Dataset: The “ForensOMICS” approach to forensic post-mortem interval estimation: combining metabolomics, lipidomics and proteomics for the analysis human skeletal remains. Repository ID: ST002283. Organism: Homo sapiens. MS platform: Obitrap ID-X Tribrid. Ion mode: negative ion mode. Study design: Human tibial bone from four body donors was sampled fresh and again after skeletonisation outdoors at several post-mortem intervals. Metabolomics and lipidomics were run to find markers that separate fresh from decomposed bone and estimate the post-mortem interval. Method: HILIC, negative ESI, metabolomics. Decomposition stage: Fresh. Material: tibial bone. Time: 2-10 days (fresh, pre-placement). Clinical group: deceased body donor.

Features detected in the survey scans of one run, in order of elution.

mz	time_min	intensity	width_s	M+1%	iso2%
593.404	4.62	1.4e5	7	43	11
685.478	4.62	3.7e4	5	-	-
619.307	4.65	1.2e5	5	45	19
495.301	4.65	4.0e4	5	40	54
522.321	4.66	9.1e4	6	46	-
711.486	4.67	7.2e4	16	-	-
807.469	4.68	6.3e4	9	77	-
556.878	4.69	3.0e4	73	-	-
705.516	4.72	9.6e4	6	42	-
779.554	4.72	4.7e4	11	-	-
597.410	4.76	9.3e4	7	42	-
755.565	4.76	7.3e4	27	63	-
587.381	4.76	4.8e4	6	-	-
1165.716	4.76	3.9e4	6	-	-
887.646	4.76	3.0e4	9	-	-
614.399	4.77	7.3e4	6	41	-
780.605	4.77	7.2e4	12	-	-
461.304	4.77	5.4e4	6	28	-
711.387	4.77	3.8e4	6	-	-
1119.709	4.77	2.9e4	8	-	-
779.601	4.81	1.4e5	11	-	-
675.481	4.81	3.6e4	10	-	-
871.651	4.82	5.1e4	9	46	-
781.578	4.82	3.6e4	8	-	-
401.924	4.82	2.9e4	57	-	-
692.472	4.84	4.6e4	6	-	-
761.544	4.85	4.2e4	7	61	-
765.583	4.85	4.0e4	13	46	-
791.474	4.85	3.4e4	8	-	-
361.124	4.87	4.3e4	56	-	-
679.504	4.87	3.8e4	8	-	-
412.121	4.88	9.2e4	37	22	-
524.357	4.89	6.3e4	7	34	-
497.338	4.89	5.7e4	7	37	41
621.344	4.89	3.8e4	6	-	-
432.359	4.91	4.4e4	6	35	-
735.528	4.91	4.3e4	6	38	-
505.331	4.91	5.0e4	6	46	-
796.599	4.92	7.7e4	11	31	-
491.248	4.93	2.9e4	40	44	-
637.429	4.96	3.0e4	6	-	-
795.596	4.97	1.4e5	13	-	-
791.601	4.97	3.7e4	14	73	-
643.477	5.01	4.4e4	13	47	-
979.704	5.02	4.9e4	22	-	-
821.612	5.04	1.3e5	11	63	21
761.542	5.05	6.7e4	6	-	-
665.453	5.05	3.0e4	9	-	-
675.481	5.07	3.9e4	9	53	-
540.352	5.08	6.1e4	6	-	-
513.333	5.08	5.8e4	5	40	29
1021.714	5.09	7.9e4	32	74	-
692.471	5.09	5.7e4	6	34	-
637.339	5.10	3.7e4	7	50	-
777.585	5.11	9.0e4	15	-	-
708.826	5.11	2.9e4	10	-	-
1011.688	5.11	2.9e4	33	81	-
780.605	5.13	1.1e5	13	27	-
889.662	5.17	4.6e4	8	60	-
992.189	5.18	3.8e4	7	-	-
640.838	5.18	3.3e4	11	-	-
867.183	5.20	1.1e5	6	83	104
1007.732	5.20	4.9e4	18	56	-
945.199	5.20	2.9e4	7	72	77
778.589	5.21	4.6e4	15	-	-
991.189	5.21	3.6e4	6	-	-
993.188	5.21	2.9e4	5	-	-
878.582	5.24	3.3e4	6	-	-
1005.719	5.25	1.0e5	18	60	-
495.302	5.27	4.0e4	5	48	-
459.325	5.29	1.3e5	7	41	-
505.330	5.29	9.8e4	6	32	11
991.480	5.30	5.2e4	6	-	-
659.507	5.31	5.6e4	6	42	-
709.504	5.31	4.2e4	6	53	-
855.506	5.32	1.5e5	7	54	-
771.496	5.32	5.0e4	6	-	-
803.601	5.32	7.7e4	13	58	-
923.493	5.32	7.6e4	7	50	-
849.488	5.32	4.0e4	6	43	-
917.476	5.32	3.3e4	6	40	-
1059.467	5.32	3.2e4	8	63	-
659.464	5.35	1.4e5	12	-	-
1179.732	5.35	1.0e5	6	72	28
783.469	5.35	6.4e4	11	49	-
661.462	5.35	5.2e4	8	49	-
873.666	5.35	3.9e4	6	65	-
365.341	5.35	3.1e4	7	-	-
621.435	5.38	6.9e4	6	41	-
660.467	5.38	6.3e4	10	-	-
1189.750	5.42	5.8e4	6	60	-
797.511	5.43	3.8e4	8	47	-
821.612	5.43	3.4e4	9	-	-
1017.495	5.44	4.2e4	6	50	-
698.517	5.45	5.1e4	15	-	-
735.520	5.45	5.0e4	6	39	33
734.519	5.45	4.3e4	13	-	-
685.522	5.45	3.7e4	6	60	-
949.508	5.46	7.1e4	6	39	-
1191.764	5.46	6.6e4	7	-	-
